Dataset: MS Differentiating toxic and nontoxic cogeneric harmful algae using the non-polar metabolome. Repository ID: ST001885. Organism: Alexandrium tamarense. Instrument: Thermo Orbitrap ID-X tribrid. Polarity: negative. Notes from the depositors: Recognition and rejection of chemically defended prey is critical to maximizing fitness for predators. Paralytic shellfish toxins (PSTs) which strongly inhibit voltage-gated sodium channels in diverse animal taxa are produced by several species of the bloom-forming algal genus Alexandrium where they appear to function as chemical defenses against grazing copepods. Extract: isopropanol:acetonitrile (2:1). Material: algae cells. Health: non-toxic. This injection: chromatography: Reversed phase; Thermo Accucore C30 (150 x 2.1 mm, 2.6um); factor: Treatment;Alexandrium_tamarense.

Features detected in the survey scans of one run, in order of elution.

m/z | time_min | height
547.381 | 1.95 | 8.2e4
944.480 | 1.95 | 7.5e4
1299.541 | 1.96 | 4.5e5
739.394 | 1.96 | 2.1e5
229.196 | 1.96 | 9.9e4
417.211 | 1.96 | 8.0e4
828.567 | 1.98 | 2.5e5
588.375 | 1.98 | 2.4e5
767.426 | 1.98 | 1.2e5
474.331 | 1.98 | 1.0e5
283.001 | 1.98 | 7.7e4
711.027 | 1.98 | 7.3e4
213.015 | 1.99 | 1.1e5
1310.804 | 2.00 | 1.6e5
544.290 | 2.00 | 1.6e5
1091.720 | 2.00 | 1.0e5
664.322 | 2.00 | 9.1e4
602.352 | 2.01 | 4.4e5
476.302 | 2.01 | 2.3e5
429.286 | 2.01 | 1.8e5
699.381 | 2.01 | 1.5e5
1654.088 | 2.01 | 1.3e5
1513.098 | 2.01 | 1.3e5
1480.902 | 2.01 | 1.1e5
648.344 | 2.01 | 1.0e5
1235.215 | 2.01 | 9.3e4
659.118 | 2.01 | 7.7e4
756.454 | 2.01 | 7.2e4
1305.711 | 2.02 | 2.2e5
771.396 | 2.02 | 1.3e5
1796.081 | 2.02 | 1.2e5
727.394 | 2.02 | 9.3e4
1550.393 | 2.02 | 8.8e4
523.348 | 2.02 | 8.2e4
629.348 | 2.03 | 3.6e5
381.231 | 2.03 | 3.4e5
692.459 | 2.03 | 3.0e5
861.465 | 2.03 | 2.5e5
990.532 | 2.03 | 1.8e5
395.244 | 2.03 | 1.3e5
521.290 | 2.03 | 8.6e4
397.332 | 2.03 | 8.4e4
717.422 | 2.03 | 7.7e4
769.441 | 2.03 | 1.7e5
705.241 | 2.03 | 1.3e5
883.452 | 2.03 | 1.2e5
887.481 | 2.03 | 1.0e5
297.244 | 2.03 | 8.0e4
1621.391 | 2.03 | 7.6e4
689.246 | 2.04 | 2.7e5
618.385 | 2.04 | 2.3e5
879.431 | 2.04 | 1.2e5
646.417 | 2.04 | 1.1e5
450.359 | 2.04 | 7.7e4
580.339 | 2.05 | 2.0e5
239.060 | 2.05 | 1.5e5
497.328 | 2.05 | 1.4e5
881.483 | 2.05 | 8.4e4
223.029 | 2.05 | 7.8e4
284.997 | 2.05 | 7.6e4
425.258 | 2.06 | 2.4e5
743.341 | 2.06 | 1.5e5
678.363 | 2.06 | 1.4e5
413.270 | 2.06 | 1.3e5
204.989 | 2.06 | 8.9e4
280.983 | 2.06 | 8.2e4
633.035 | 2.06 | 7.2e4
734.186 | 2.07 | 2.8e5
383.328 | 2.07 | 2.5e5
773.413 | 2.07 | 1.9e5
601.029 | 2.07 | 8.2e4
395.259 | 2.08 | 4.5e5
560.380 | 2.08 | 1.8e5
375.127 | 2.08 | 1.5e5
493.070 | 2.08 | 1.1e5
275.202 | 2.08 | 8.0e4
515.016 | 2.08 | 7.7e4
756.490 | 2.09 | 4.3e5
1269.530 | 2.09 | 3.7e5
665.325 | 2.09 | 3.2e5
538.316 | 2.09 | 2.8e5
469.285 | 2.09 | 2.0e5
809.436 | 2.09 | 1.9e5
877.499 | 2.09 | 1.6e5
1083.490 | 2.09 | 1.6e5
746.359 | 2.09 | 1.4e5
692.344 | 2.09 | 1.3e5
513.311 | 2.09 | 1.3e5
173.436 | 2.09 | 1.2e5
1315.536 | 2.09 | 1.0e5
871.417 | 2.09 | 9.0e4
833.425 | 2.09 | 8.8e4
200.859 | 2.09 | 8.6e4
401.254 | 2.09 | 7.3e4
849.420 | 2.09 | 7.2e4
642.174 | 2.10 | 2.9e5
401.235 | 2.10 | 2.5e5
707.161 | 2.10 | 2.0e5
1279.355 | 2.10 | 1.9e5
458.162 | 2.10 | 1.8e5
515.339 | 2.10 | 1.7e5
987.515 | 2.10 | 1.5e5
911.505 | 2.10 | 1.4e5
1113.464 | 2.10 | 1.3e5
381.247 | 2.10 | 1.2e5
852.478 | 2.10 | 1.1e5
928.485 | 2.10 | 9.1e4
835.441 | 2.10 | 9.1e4
374.239 | 2.10 | 9.0e4
893.457 | 2.10 | 8.5e4
701.459 | 2.10 | 8.2e4
264.991 | 2.10 | 8.1e4
675.150 | 2.10 | 7.8e4
400.239 | 2.10 | 7.4e4
375.236 | 2.11 | 3.0e5
610.473 | 2.11 | 2.5e5
401.164 | 2.11 | 2.5e5
1365.976 | 2.11 | 2.0e5
1263.774 | 2.11 | 1.3e5
875.445 | 2.11 | 1.2e5
236.996 | 2.11 | 9.6e4
775.430 | 2.11 | 9.6e4
421.239 | 2.11 | 9.5e4
924.570 | 2.11 | 9.1e4
469.030 | 2.11 | 9.0e4
410.235 | 2.11 | 9.0e4
332.998 | 2.11 | 8.6e4
589.322 | 2.11 | 8.5e4
940.386 | 2.11 | 8.3e4
861.410 | 2.11 | 8.2e4
477.038 | 2.11 | 7.6e4
939.475 | 2.11 | 7.2e4
489.278 | 2.12 | 4.4e5
841.438 | 2.12 | 1.4e5
670.417 | 2.12 | 1.4e5
513.323 | 2.12 | 1.1e5
160.974 | 2.12 | 8.9e4
159.979 | 2.12 | 8.2e4
300.992 | 2.12 | 8.1e4
455.317 | 2.13 | 4.3e5
437.247 | 2.13 | 4.3e5
711.501 | 2.13 | 3.6e5
772.501 | 2.13 | 1.1e5
871.565 | 2.13 | 1.0e5
795.361 | 2.13 | 9.3e4
401.270 | 2.13 | 8.8e4
710.505 | 2.13 | 8.1e4
739.395 | 2.13 | 7.7e4
326.988 | 2.13 | 7.4e4
489.260 | 2.13 | 7.3e4
662.346 | 2.14 | 4.5e5
511.269 | 2.14 | 2.4e5
669.184 | 2.14 | 2.3e5
719.140 | 2.14 | 2.1e5
719.257 | 2.14 | 1.3e5
487.020 | 2.14 | 1.1e5
880.434 | 2.14 | 9.7e4
1532.025 | 2.14 | 9.3e4
885.466 | 2.14 | 8.1e4
248.996 | 2.14 | 7.9e4
433.012 | 2.14 | 7.7e4
787.428 | 2.14 | 7.3e4
1005.507 | 2.15 | 3.3e5
423.291 | 2.15 | 2.6e5
475.268 | 2.15 | 1.8e5
811.533 | 2.15 | 1.7e5
501.267 | 2.15 | 1.2e5
501.196 | 2.15 | 1.2e5
523.305 | 2.15 | 9.3e4
799.512 | 2.15 | 8.3e4
463.022 | 2.15 | 7.8e4
403.001 | 2.15 | 7.2e4
1305.711 | 2.15 | 4.2e5
562.111 | 2.15 | 3.9e5
168.836 | 2.15 | 3.4e5
564.108 | 2.15 | 3.4e5
788.496 | 2.15 | 2.6e5
447.276 | 2.15 | 2.5e5
723.417 | 2.15 | 2.0e5
987.496 | 2.15 | 1.6e5
713.389 | 2.15 | 1.1e5
1465.809 | 2.15 | 1.0e5
1033.538 | 2.15 | 7.5e4
195.811 | 2.16 | 4.5e5
903.440 | 2.16 | 2.9e5
199.805 | 2.16 | 2.5e5
1264.758 | 2.16 | 2.3e5
174.829 | 2.16 | 2.1e5
1062.545 | 2.16 | 1.7e5
720.352 | 2.16 | 1.4e5
174.827 | 2.16 | 1.4e5
839.454 | 2.16 | 1.2e5
566.105 | 2.16 | 8.6e4
505.354 | 2.16 | 8.0e4
1671.913 | 2.16 | 7.2e4
395.247 | 2.17 | 2.4e5
172.832 | 2.17 | 2.4e5
966.541 | 2.17 | 1.9e5
564.344 | 2.17 | 1.9e5
1006.510 | 2.17 | 1.8e5
